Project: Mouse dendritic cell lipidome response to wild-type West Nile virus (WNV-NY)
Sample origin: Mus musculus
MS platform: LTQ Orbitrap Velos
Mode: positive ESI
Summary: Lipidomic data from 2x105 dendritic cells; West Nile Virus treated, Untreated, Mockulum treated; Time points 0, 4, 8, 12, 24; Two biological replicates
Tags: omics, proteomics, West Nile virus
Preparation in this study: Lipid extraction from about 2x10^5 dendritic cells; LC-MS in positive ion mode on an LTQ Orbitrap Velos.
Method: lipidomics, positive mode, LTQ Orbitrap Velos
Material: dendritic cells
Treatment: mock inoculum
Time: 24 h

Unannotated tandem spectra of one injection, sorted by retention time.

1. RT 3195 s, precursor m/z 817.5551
m/z 195.0004:0.015, 219.1327:0.089, 418.6687:0.010, 445.1593:0.013, 538.3700:0.010, 575.4471:0.030, 576.2971:0.738, 577.2402:0.017, 630.5785:0.015, 632.2773:1.000, 633.3897:0.019, 660.3994:0.020, 687.3148:0.044, 688.3640:0.216, 744.4252:0.021, 772.7124:0.011, 799.6699:0.016, 800.5948:0.012

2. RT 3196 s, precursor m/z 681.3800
m/z 177.1868:0.022, 265.0670:0.025, 280.9504:0.020, 310.2923:0.021, 323.6805:0.030, 327.2345:0.030, 378.9394:0.024, 397.3831:0.033, 471.1463:0.019, 577.4537:0.020, 586.2783:0.026, 589.4896:0.029, 595.1815:0.025, 599.4775:0.019, 602.4738:0.020, 616.0456:0.074, 621.4420:0.204, 622.2942:1.000, 625.4807:0.059, 627.1025:0.057, 628.2264:0.096, 639.5164:0.031, 644.5783:0.026, 645.2009:0.023, 646.3448:0.116, 660.6666:0.022, 663.1523:0.123, 664.0730:0.077

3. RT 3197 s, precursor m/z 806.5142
m/z 152.0081:0.044, 184.0750:0.136, 219.1764:0.034, 241.1586:0.032, 370.1772:0.174, 588.3463:0.137, 806.5147:1.000

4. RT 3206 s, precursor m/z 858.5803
m/z 195.0752:0.183, 219.1127:0.135, 570.8993:0.094, 588.4613:0.061, 591.4789:0.094, 603.7797:0.069, 615.3981:0.082, 635.3470:0.062, 640.3953:0.121, 648.8547:0.060, 690.2665:0.120, 701.6205:0.072, 716.7502:0.112, 718.0531:0.192, 744.4288:0.096, 746.4738:0.085, 760.3094:0.070, 774.3352:0.135, 798.0972:0.120, 799.6711:0.171, 800.8020:0.091, 802.4325:1.000, 816.0590:0.082, 817.0480:0.109, 822.9734:0.074, 823.7487:0.161, 840.6390:0.250, 841.6666:0.260

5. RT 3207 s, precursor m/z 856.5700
m/z 184.2077:0.160, 338.3752:0.077, 537.6001:0.090, 573.4781:0.132, 587.4427:0.125, 595.3343:0.076, 601.7115:0.097, 607.1167:0.097, 624.3756:0.101, 627.8539:0.089, 628.6495:0.109, 638.6755:0.178, 651.4284:0.203, 709.4388:0.120, 712.5748:0.184, 713.5681:0.100, 742.4189:0.248, 743.3760:0.099, 760.0312:0.161, 797.8130:0.284, 798.6812:0.177, 799.6772:0.224, 801.4927:1.000, 811.8248:0.116, 819.8597:0.081, 820.9442:0.095, 838.6060:0.771, 839.8185:0.215

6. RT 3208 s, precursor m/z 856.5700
m/z 336.0291:0.186, 404.7903:0.279, 415.7003:0.146, 491.7103:0.132, 524.4017:0.128, 551.5055:0.169, 559.7407:0.356, 638.4023:0.132, 645.0950:0.209, 662.3439:0.263, 730.7122:0.142, 771.5790:0.208, 781.5156:0.159, 793.9121:0.290, 796.5015:0.605, 797.6194:0.381, 798.4935:0.243, 799.3961:0.154, 800.5135:0.337, 801.5690:0.725, 810.9829:0.169, 819.6289:0.131, 821.7756:0.208, 827.8456:0.132, 837.3488:0.127, 838.5764:0.862, 839.5416:1.000, 846.3820:0.173

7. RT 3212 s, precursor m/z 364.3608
m/z 83.1115:0.021, 95.1257:0.014, 100.0837:1.000, 168.2177:0.011, 179.1585:0.010, 196.1361:0.013, 198.2056:0.015, 210.1399:0.012, 226.2551:0.011, 240.3018:0.012, 247.2397:0.036, 249.3056:0.017, 252.2992:0.012, 254.2599:0.013, 263.2823:0.012, 265.2903:0.035, 266.2879:0.028, 268.2487:0.018, 280.3401:0.017, 294.2930:0.016, 308.2344:0.011, 329.3811:0.064, 346.1883:0.039, 347.2936:0.172

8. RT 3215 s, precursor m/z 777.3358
m/z 295.2953:0.080, 351.3266:0.060, 390.2838:0.200, 391.4707:0.192, 392.4244:0.058, 439.3770:0.074, 453.5376:0.064, 477.4640:0.081, 493.4885:0.069, 496.1729:0.080, 511.2318:0.071, 622.3576:0.128, 631.4572:0.077, 635.6038:0.059, 636.8066:0.148, 643.3389:0.108, 653.8252:0.065, 714.8503:0.084, 717.6669:0.234, 718.7786:0.214, 719.4757:0.085, 720.8893:0.069, 732.8102:0.106, 733.6024:0.181, 741.4325:0.082, 745.4542:0.082, 759.1782:0.819, 760.3531:1.000

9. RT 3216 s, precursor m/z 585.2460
m/z 211.2149:0.212, 340.0571:0.172, 539.2808:0.010, 566.3962:0.044, 568.1164:1.000

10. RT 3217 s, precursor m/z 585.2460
m/z 211.1468:0.234, 211.8121:0.010, 339.9449:0.145, 565.7159:0.015, 566.6698:0.031, 568.1848:1.000, 569.2015:0.011

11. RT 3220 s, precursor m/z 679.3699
m/z 211.0359:0.128, 211.9631:0.211, 223.2108:0.166, 265.2643:0.289, 267.3093:0.427, 269.2976:0.301, 281.1856:0.384, 309.2833:0.166, 312.1103:0.126, 353.2632:0.298, 357.2805:0.109, 376.3521:0.102, 407.3349:0.195, 440.2506:0.229, 456.1251:0.100, 477.5052:0.223, 504.5770:0.235, 561.3725:0.133, 567.4080:0.355, 588.0485:0.413, 589.6074:0.215, 623.4429:1.000, 660.7047:0.378, 661.6585:0.425, 662.5327:0.548

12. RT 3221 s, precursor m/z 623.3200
m/z 147.1179:0.027, 148.1215:0.015, 189.1651:0.011, 190.1692:0.009, 223.0549:0.006, 239.0480:0.006, 244.9997:0.022, 295.1116:0.009, 296.1150:0.009, 321.0301:0.011, 322.0353:0.007, 377.0949:0.031, 378.0979:0.033, 379.0990:0.011, 433.1579:0.102, 434.1609:0.188, 435.1635:0.098, 511.1959:0.006, 566.2551:0.007, 567.2578:0.007, 623.3226:1.000
